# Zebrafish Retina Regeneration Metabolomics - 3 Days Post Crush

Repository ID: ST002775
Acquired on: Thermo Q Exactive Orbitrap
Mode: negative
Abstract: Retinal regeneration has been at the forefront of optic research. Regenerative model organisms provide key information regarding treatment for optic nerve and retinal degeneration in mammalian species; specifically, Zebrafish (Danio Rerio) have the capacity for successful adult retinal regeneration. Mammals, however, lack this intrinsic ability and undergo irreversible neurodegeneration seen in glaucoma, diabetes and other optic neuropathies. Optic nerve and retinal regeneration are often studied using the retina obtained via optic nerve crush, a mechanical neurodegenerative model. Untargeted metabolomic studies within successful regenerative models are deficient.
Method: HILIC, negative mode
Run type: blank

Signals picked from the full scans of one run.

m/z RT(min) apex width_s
104.024 9.50 2.5e5 10
332.851 9.50 2.4e4 22
211.170 9.50 2.2e4 8
330.894 9.50 2.2e4 15
139.014 9.50 2.1e4 15
94.004 9.52 7.9e4 291
194.910 9.52 2.9e4 7
128.017 9.52 2.4e4 48
130.050 9.52 2.2e4 18
187.134 9.52 2.2e4 14
452.906 9.52 2.1e4 12
177.968 9.54 8.4e4 152
278.934 9.54 2.9e4 6
242.967 9.55 1.1e5 84
128.004 9.55 2.7e4 5
251.149 9.55 2.7e4 29
143.034 9.55 2.4e4 16
74.024 9.55 2.2e4 12
254.962 9.57 1.1e5 7
85.003 9.57 8.2e4 265
159.893 9.57 4.3e4 6
135.103 9.57 2.3e4 10
222.956 9.57 2.2e4 5
214.969 9.57 2.1e4 6
244.966 9.59 7.9e4 63
236.871 9.59 6.9e4 166
133.040 9.59 4.5e4 153
103.003 9.59 3.4e4 15
221.182 9.59 2.6e4 18
204.904 9.59 2.0e4 6
240.970 9.61 2.0e5 89
158.035 9.61 2.2e4 10
254.962 9.62 1.1e5 12
197.903 9.62 2.5e4 14
272.945 9.62 2.5e4 52
480.986 9.62 1.9e4 12
208.046 9.62 1.9e4 8
205.160 9.64 2.5e4 36
276.937 9.66 4.0e4 65
216.997 9.68 3.5e4 86
366.887 9.68 2.9e4 14
216.013 9.68 2.7e4 47
74.032 9.68 2.4e4 9
140.011 9.69 6.9e4 158
160.937 9.69 5.7e4 9
278.934 9.69 2.5e4 8
427.842 9.69 2.2e4 10
201.113 9.69 2.0e4 7
122.024 9.71 4.9e4 344
88.039 9.71 3.0e4 173
179.997 9.71 2.6e4 25
448.901 9.73 8.2e4 140
338.990 9.73 6.6e4 79
162.067 9.73 3.5e4 151
125.024 9.73 3.2e4 93
78.918 9.73 2.3e4 20
490.874 9.75 2.7e4 25
158.893 9.75 2.6e4 40
295.921 9.75 2.5e4 17
222.956 9.75 2.2e4 9
172.961 9.75 2.2e4 14
127.996 9.75 2.0e4 9
225.062 9.76 2.4e4 14
104.024 9.78 2.1e5 9
228.064 9.78 2.5e4 22
171.027 9.78 2.3e4 16
208.950 9.78 1.8e4 13
192.955 9.80 2.4e4 13
149.035 9.80 2.2e4 26
210.939 9.82 2.7e4 12
238.976 9.82 2.4e4 55
214.969 9.82 2.0e4 5
153.030 9.83 3.4e4 193
268.943 9.83 2.9e4 66
138.030 9.83 2.4e4 8
221.082 9.83 2.3e4 37
230.983 9.83 2.2e4 6
158.072 9.83 2.2e4 16
82.029 9.85 2.0e5 275
381.010 9.85 1.4e5 89
429.931 9.85 5.5e4 35
217.008 9.85 4.5e4 19
330.948 9.85 4.1e4 14
270.927 9.85 3.4e4 109
434.933 9.85 3.4e4 25
192.958 9.85 3.4e4 14
539.000 9.85 3.1e4 7
109.999 9.85 2.6e4 21
374.993 9.87 2.0e5 10
393.964 9.87 1.6e5 22
352.930 9.87 8.2e4 57
412.951 9.87 3.0e4 14
330.894 9.87 2.6e4 8
220.996 9.89 2.2e5 17
122.035 9.89 1.7e5 309
392.966 9.89 1.2e5 26
456.997 9.89 8.9e4 14
511.934 9.89 6.5e4 42
69.008 9.89 4.6e4 236
390.915 9.89 4.3e4 38
134.046 9.89 3.0e4 75
161.894 9.89 2.5e4 36
408.871 9.89 2.5e4 17
174.992 9.90 6.4e4 18
394.961 9.90 5.2e4 37
300.010 9.90 5.1e4 28
510.936 9.90 3.9e4 70
474.969 9.90 3.2e4 23
224.993 9.90 2.1e4 5
135.103 9.90 2.1e4 13
147.056 9.90 2.0e4 10
123.055 9.92 6.1e4 210
136.040 9.92 3.7e4 311
447.887 9.92 2.3e4 19
412.897 9.92 2.3e4 24
211.170 9.94 2.7e4 28
145.051 9.94 2.7e4 96
208.098 9.94 2.1e4 7
180.956 9.94 2.1e4 9
143.035 9.94 2.0e4 9
284.991 9.96 3.9e4 43
122.043 9.96 2.9e4 21
219.978 9.96 2.7e4 20
110.043 9.96 2.6e4 20
158.035 9.96 2.6e4 16
115.029 9.96 2.5e4 23
104.024 9.97 2.4e5 12
119.024 9.97 1.1e5 268
108.019 9.97 9.7e4 259
346.880 9.97 2.8e4 8
138.030 9.97 2.4e4 5
160.937 9.99 6.6e4 30
191.984 9.99 6.5e4 154
90.009 9.99 4.9e4 316
366.887 9.99 2.7e4 8
94.029 9.99 2.4e4 28
270.004 9.99 2.4e4 8
139.014 9.99 2.2e4 12
154.947 10.01 2.4e5 94
246.959 10.01 2.9e4 28
254.962 10.03 9.0e4 16
211.919 10.03 5.5e4 185
238.969 10.04 2.2e5 268
237.975 10.04 1.0e5 189
136.862 10.04 3.7e4 83
446.906 10.04 3.5e4 99
237.978 10.06 7.0e4 138
480.986 10.06 2.2e4 9
208.046 10.06 2.1e4 16
204.929 10.08 4.8e4 110
222.956 10.08 3.3e4 75
452.906 10.08 2.7e4 30
529.907 10.08 2.7e4 48
113.035 10.08 2.4e4 8
168.986 10.08 2.3e4 23
242.986 10.08 2.3e4 10
399.981 10.10 5.1e4 127
318.981 10.10 4.4e4 177
126.019 10.10 3.4e4 72
302.964 10.10 2.4e4 12
273.938 10.10 2.1e4 9
110.035 10.10 1.9e4 14
104.024 10.11 2.3e5 9
303.962 10.11 4.0e4 139
142.040 10.11 4.0e4 226
217.008 10.11 2.2e4 5
143.035 10.11 1.8e4 6
157.970 10.13 2.3e4 13
248.974 10.13 2.1e4 15
132.056 10.15 5.0e4 237
205.927 10.15 3.1e4 110
115.014 10.15 2.2e4 14
78.918 10.15 2.0e4 16
108.044 10.15 1.8e4 8
435.948 10.17 1.1e5 158
447.904 10.17 8.2e4 95
159.893 10.17 4.3e4 96
449.899 10.17 3.6e4 109
157.976 10.17 1.8e4 6
235.968 10.18 2.9e4 106
171.027 10.18 2.8e4 43
164.046 10.18 2.5e4 19
156.912 10.18 2.5e4 49
201.113 10.18 2.0e4 8
110.043 10.18 1.6e4 6
237.951 10.20 6.5e4 321
125.035 10.20 4.8e4 217
248.955 10.20 2.9e4 79
198.931 10.20 2.5e4 17
208.098 10.20 2.1e4 7
530.905 10.20 2.0e4 24
237.972 10.22 6.9e4 259
417.323 10.22 3.0e4 41
109.999 10.22 3.0e4 63
289.909 10.22 2.3e4 6
228.064 10.22 2.0e4 10
136.051 10.23 1.7e5 264
116.024 10.23 7.1e4 200
177.903 10.23 3.8e4 133
144.020 10.23 3.5e4 144
